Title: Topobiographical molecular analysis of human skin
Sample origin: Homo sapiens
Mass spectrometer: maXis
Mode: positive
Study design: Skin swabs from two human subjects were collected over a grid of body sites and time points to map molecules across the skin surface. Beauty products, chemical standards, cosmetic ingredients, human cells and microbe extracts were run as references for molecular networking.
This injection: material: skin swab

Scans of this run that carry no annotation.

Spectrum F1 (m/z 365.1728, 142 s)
strong (>30%): 119.048 120.080 129.880 139.112 173.129 196.998 207.065 207.116 208.123 235.107 243.098 259.098 272.104 341.213

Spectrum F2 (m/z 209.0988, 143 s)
strong (>30%): 91.057 121.101 123.081 124.083 149.059 149.098 150.099 186.083 193.125 207.099 207.138
medium (5-30%): 95.089 109.065 119.084

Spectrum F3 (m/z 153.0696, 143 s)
strong (>30%): 125.060
medium (5-30%): 93.034 106.914 108.019 110.036 123.079 126.066 132.021 135.045 135.077 137.056 139.012 140.037 149.041

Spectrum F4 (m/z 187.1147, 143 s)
strong (>30%): 123.081 141.090 169.084
medium (5-30%): 93.073 95.086 105.071 110.068 112.050 124.085 145.106 151.076 152.078 159.114 185.127

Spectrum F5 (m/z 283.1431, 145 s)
strong (>30%): 265.141 281.137
medium (5-30%): 114.988 117.092 129.088 139.037 139.081 183.090 189.125 209.118 223.129 243.225 245.063 253.144

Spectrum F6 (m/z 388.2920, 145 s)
strong (>30%): 133.086 177.111 371.227
medium (5-30%): 207.137 221.138 265.166 283.174 327.204 372.231
weak (<5%): 178.115 239.148 309.191 353.218 373.235

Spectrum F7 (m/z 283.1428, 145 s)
strong (>30%): 203.105 281.136
medium (5-30%): 91.054 112.117 121.067 192.068 202.059 204.970 207.013 234.087 249.161 250.154 265.104 268.085

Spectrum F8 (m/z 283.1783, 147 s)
strong (>30%): 103.057 147.118 151.075 153.125 220.987 238.159 264.121 265.142 265.195 268.088 268.205 281.132
medium (5-30%): 98.059 123.085

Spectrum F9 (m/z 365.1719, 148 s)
strong (>30%): 110.977 120.083 153.027 168.045 191.038 237.080 243.105 243.823 256.152 288.203 304.151 306.092 349.141 363.655

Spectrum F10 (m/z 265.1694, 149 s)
strong (>30%): 105.070 111.045 119.085 129.067 147.079 159.079 175.075 187.113 193.084 199.110 205.121 227.080 247.131 251.086

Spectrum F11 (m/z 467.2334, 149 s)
strong (>30%): 106.071 109.032 158.123 163.074 185.032 247.144 265.131 267.083 283.151 295.110 295.164 305.150 320.133 460.247

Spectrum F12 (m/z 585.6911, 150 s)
strong (>30%): 159.112 189.086 283.145 323.146 325.167 337.101 550.316
medium (5-30%): 129.099 187.108 203.069 253.088 285.156 480.216 482.228

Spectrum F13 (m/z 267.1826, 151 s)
strong (>30%): 109.065 127.043 137.098 183.103 193.061 197.113 205.123 227.091 228.150 235.070 248.144 250.082 265.109 265.141

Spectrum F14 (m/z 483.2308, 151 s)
strong (>30%): 110.076 120.080 129.104 159.090 167.087 176.051 209.035 224.069 243.960 283.085 301.197 323.061 374.196 481.178

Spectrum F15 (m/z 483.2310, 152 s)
strong (>30%): 137.059 161.062 189.046 194.070 205.121 219.114 239.075 277.100 297.114 315.118 346.193 398.676 478.263 480.165

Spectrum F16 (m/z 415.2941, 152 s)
strong (>30%): 133.085
medium (5-30%): 122.097 134.093 175.098 177.111 201.074 210.071 221.138 222.141 265.163 327.198 351.131 353.221 371.230

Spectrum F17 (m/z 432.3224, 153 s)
strong (>30%): 133.085 177.113 415.254
medium (5-30%): 175.097 221.134 265.164 327.197 371.231 416.258 417.258 430.211
weak (<5%): 266.171 284.173 429.206

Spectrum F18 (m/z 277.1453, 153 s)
strong (>30%): 120.080
medium (5-30%): 102.047 103.053 166.086 167.092 203.118 223.130 231.112
weak (<5%): 94.082 147.012 169.121 208.079 229.076 247.307

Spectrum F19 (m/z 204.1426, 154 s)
strong (>30%): 158.118
medium (5-30%): 109.071 132.101 143.105 159.120 169.121 202.180
weak (<5%): 102.055 121.007 127.075 163.939 166.035 168.073 168.109

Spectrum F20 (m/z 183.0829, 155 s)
strong (>30%): 95.049 123.044 140.046 155.070
medium (5-30%): 123.080 124.046 125.021 156.042 156.074
weak (<5%): 109.098 160.056 165.095 181.049 181.087

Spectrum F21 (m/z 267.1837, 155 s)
strong (>30%): 141.070 144.085 157.088 170.056 193.081 213.117 231.124 249.145 265.139
medium (5-30%): 167.076 168.076 180.134 211.065 213.979

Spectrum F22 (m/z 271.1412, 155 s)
strong (>30%): 120.082 139.074 152.067 163.143 170.077 177.060 181.064 193.141 205.160 209.122 222.115 229.019 254.103 254.259

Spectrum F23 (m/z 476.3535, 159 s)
strong (>30%): 459.280
medium (5-30%): 133.086 177.112 221.137 265.162 309.188 371.228 460.282
weak (<5%): 134.088 175.095 178.118 230.116 415.255 461.284

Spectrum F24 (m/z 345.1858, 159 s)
strong (>30%): 105.034 163.075 185.164 213.159
medium (5-30%): 186.166 211.075 212.078 215.136 225.095 233.147 245.180 273.069 291.101 309.116

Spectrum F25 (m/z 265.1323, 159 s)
strong (>30%): 207.098 249.112
medium (5-30%): 115.055 116.060 127.054 128.062 131.052 141.070 155.053 173.060 190.058 204.076 205.085 250.116

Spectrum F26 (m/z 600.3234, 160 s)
strong (>30%): 249.112 267.122
medium (5-30%): 201.088 204.075 231.102 250.117 251.123 268.123
weak (<5%): 159.079 161.093 187.078 193.084 252.127 443.225

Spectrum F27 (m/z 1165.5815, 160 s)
strong (>30%): 249.112 267.123
medium (5-30%): 219.100 250.115 251.120 268.124 411.161 421.183 422.187
weak (<5%): 167.072 187.073 231.107 429.171 823.833

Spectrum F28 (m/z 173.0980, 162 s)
strong (>30%): 111.043 155.071
medium (5-30%): 99.044 109.100 110.981 112.045 115.057 116.975 122.022 129.057 133.102 136.981 139.109 171.097

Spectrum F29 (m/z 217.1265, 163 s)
strong (>30%): 155.070 173.081
medium (5-30%): 101.059 111.044 113.058 130.055 131.046 151.112 156.072 174.082 189.090 191.102 199.094 201.089

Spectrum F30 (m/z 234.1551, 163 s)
strong (>30%): 173.081 217.106
medium (5-30%): 101.063 111.041 129.057 155.069 171.097 174.082 178.054 199.095 202.000 216.070 218.108 219.099

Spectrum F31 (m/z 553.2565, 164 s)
strong (>30%): 337.103
medium (5-30%): 153.058 187.115 189.048 215.051 226.911 239.088 255.087 338.111 339.107 357.193 366.447 381.147 537.991

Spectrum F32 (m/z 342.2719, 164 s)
strong (>30%): 105.033 163.075
medium (5-30%): 109.063 132.101 164.081 181.051 185.165 204.148 211.127 213.157 228.177 323.114 336.171 339.117

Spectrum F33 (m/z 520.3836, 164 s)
strong (>30%): 503.307 504.311
medium (5-30%): 133.086 177.111 221.136 265.163 459.281
weak (<5%): 117.092 134.090 135.105 327.201 397.245 415.254 505.310

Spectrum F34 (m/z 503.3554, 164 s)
strong (>30%): 133.086 177.111
medium (5-30%): 174.104 181.083 221.134 260.906 309.190 367.072 393.717 415.255 416.262 444.218 470.274 475.003

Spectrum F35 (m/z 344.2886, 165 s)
strong (>30%): 105.034 163.074 181.048
medium (5-30%): 93.068 106.035 164.081 182.050 185.165 186.013 199.181 213.159 245.184 313.107 325.095

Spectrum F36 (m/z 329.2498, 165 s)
strong (>30%): 149.060 155.108
medium (5-30%): 95.050 127.113 158.091 175.119 215.028 222.038 294.186 301.107 311.204 312.194 327.183 327.216

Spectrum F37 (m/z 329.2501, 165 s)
strong (>30%): 149.058
medium (5-30%): 105.033 125.063 155.106 250.066 268.905 269.062 269.183 294.182 295.185 311.206 312.195 313.186 327.220

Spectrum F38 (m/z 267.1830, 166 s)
strong (>30%): 265.109 265.141
medium (5-30%): 97.105 103.057 109.063 121.075 125.130 137.060 141.075 141.096 167.082 173.090 203.123 251.208

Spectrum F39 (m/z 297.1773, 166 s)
strong (>30%): 237.091 261.127 279.138 280.140
medium (5-30%): 205.101 211.071 223.078 223.112 251.105 251.142 253.117 257.250 262.130 295.153

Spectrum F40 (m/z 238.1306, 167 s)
strong (>30%): 103.054 120.082 166.089 181.058 192.101 193.124
medium (5-30%): 105.033 110.070 137.063 151.075 171.006 191.126 210.056 229.065

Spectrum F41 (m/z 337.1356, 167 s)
strong (>30%): 109.002 116.076 120.080 131.082 177.103 179.068 181.080 223.126 231.103 240.161 255.125 283.945 296.073 335.192

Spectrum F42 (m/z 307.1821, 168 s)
strong (>30%): 95.925 105.035 121.025 125.101 133.063 171.113 181.047 182.053 195.125 219.011 219.141 234.985 282.824 305.133

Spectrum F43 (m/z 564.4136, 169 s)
strong (>30%): 547.333
medium (5-30%): 133.087 177.112 221.133 265.163 307.141 309.190 337.106 353.213 503.303 548.337 549.341
weak (<5%): 323.146 338.105

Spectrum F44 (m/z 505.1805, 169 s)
strong (>30%): 171.069 181.048 183.052 237.120 265.099 265.140 291.124 316.175 317.166 335.191 371.734 406.135 440.746 503.119

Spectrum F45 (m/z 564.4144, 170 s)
strong (>30%): 133.086 547.333 548.335
medium (5-30%): 175.097 177.110 221.137 265.162 323.148 337.103 363.128 441.276 530.322 549.332 557.774

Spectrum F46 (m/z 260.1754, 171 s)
strong (>30%): 107.084 160.061 189.114 227.126 245.142 258.169
medium (5-30%): 126.057 139.041 143.108 145.052 162.017 177.092 195.063 204.074

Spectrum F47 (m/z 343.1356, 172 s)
strong (>30%): 105.033 163.076 181.049
medium (5-30%): 140.048 164.078 182.055 185.116 199.059 225.113 232.022 267.158 283.145 325.092 341.192

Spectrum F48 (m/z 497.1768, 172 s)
strong (>30%): 181.049 343.102
medium (5-30%): 138.034 140.046 153.053 182.055 199.059 267.160 325.091 337.099
weak (<5%): 110.037 151.036 326.096 344.105

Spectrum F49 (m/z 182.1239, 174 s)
strong (>30%): 163.133
medium (5-30%): 107.070 154.074 164.137
weak (<5%): 100.990 111.013 113.027 131.036 145.017 163.025 165.138 175.066

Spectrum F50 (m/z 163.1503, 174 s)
strong (>30%): 101.096 107.070
medium (5-30%): 89.058 105.034 108.072 145.124
weak (<5%): 80.939 95.052 106.908 118.999 121.053 135.075 136.043 146.135

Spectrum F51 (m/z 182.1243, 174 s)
strong (>30%): 163.132
medium (5-30%): 107.070 154.074 164.135
weak (<5%): 100.991 113.027 129.023 131.038 145.017 147.034 149.047 163.027

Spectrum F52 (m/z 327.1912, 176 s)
strong (>30%): 163.133
medium (5-30%): 101.095 107.070 122.036 133.065 137.059 151.075 163.075 164.135
weak (<5%): 94.039 103.053 121.063 149.058 295.135

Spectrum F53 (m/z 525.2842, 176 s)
strong (>30%): 137.059 267.157 283.116 295.133 327.160 345.167 365.135
medium (5-30%): 133.064 163.075 185.112 221.085 328.163 343.103 366.137

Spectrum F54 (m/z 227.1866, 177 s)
strong (>30%): 109.101 123.080 127.112 151.111 191.144 209.154
medium (5-30%): 99.044 121.102 125.096 133.101 135.078 149.133 169.122 173.133

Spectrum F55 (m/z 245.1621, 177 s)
strong (>30%): 125.096 171.102 189.112 227.129
medium (5-30%): 97.103 107.085 109.104 113.029 126.100 135.079 145.084 153.091 161.094 201.083

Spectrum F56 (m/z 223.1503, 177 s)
strong (>30%): 131.039 163.133 207.138 214.121
medium (5-30%): 123.076 124.056 145.017 151.073 175.063 175.118 185.042 189.121 205.086 221.082

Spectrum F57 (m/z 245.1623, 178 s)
strong (>30%): 125.095 141.095 171.101 189.111 201.082 219.088
medium (5-30%): 126.100 135.079 172.104 193.075 214.089 227.127 237.098 243.072

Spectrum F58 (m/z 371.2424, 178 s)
strong (>30%): 133.100 137.096 191.142 209.153
medium (5-30%): 105.069 107.085 121.100 122.072 134.104 135.079 149.132 192.147 210.158 369.222

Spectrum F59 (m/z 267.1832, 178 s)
strong (>30%): 105.033 115.057 125.021 130.071 143.106 154.074 163.071 182.104 191.148 205.078 219.138 249.151 250.229 265.136

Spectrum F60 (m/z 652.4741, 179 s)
strong (>30%): 337.105 635.383
medium (5-30%): 133.086 177.112 231.036 265.158 338.111 339.175 365.133 393.184 397.252 529.330 591.359 636.384
